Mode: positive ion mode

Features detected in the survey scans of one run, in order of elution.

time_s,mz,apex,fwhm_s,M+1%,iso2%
893,530.469,5.2e1,3,-,-
893,578.553,4.5e1,4,-,-
893,271.288,4.1e1,4,-,-
893,467.438,3.9e1,8,-,-
893,616.479,3.4e1,3,-,-
894,529.450,6.5e1,4,-,-
894,145.958,4.5e1,3,-,-
894,411.356,3.2e1,4,-,-
894,582.593,3.0e1,5,-,-
894,464.430,5.7e1,8,-,-
894,540.442,4.9e1,6,-,-
894,594.594,3.6e1,6,-,-
894,442.436,3.6e1,5,-,-
894,153.955,3.3e1,5,-,-
895,512.420,6.2e1,16,-,-
895,265.252,3.3e1,7,-,-
895,494.818,3.3e1,5,-,-
895,564.555,5.0e1,6,52,-
895,590.564,4.2e1,5,-,-
896,542.438,5.9e1,17,-,-
897,396.342,5.3e1,7,-,-
897,243.889,9.1e1,8,-,-
897,410.355,7.5e1,11,-,-
897,702.538,6.5e1,4,-,-
897,284.916,6.4e1,12,-,-
897,174.957,4.5e1,8,-,-
897,606.603,4.3e1,3,-,-
897,380.334,4.2e1,6,-,-
897,462.408,3.9e1,14,-,-
897,620.617,3.8e1,6,-,-
897,574.530,3.6e1,12,-,-
897,286.909,3.4e1,16,-,-
898,468.385,5.0e1,7,-,-
898,615.487,4.5e1,9,-,-
898,549.520,3.5e1,8,-,-
898,377.325,2.9e1,6,-,-
898,658.511,8.9e1,14,-,-
898,518.470,6.1e1,14,-,-
898,481.450,5.0e1,3,-,-
898,142.993,5.0e1,8,-,-
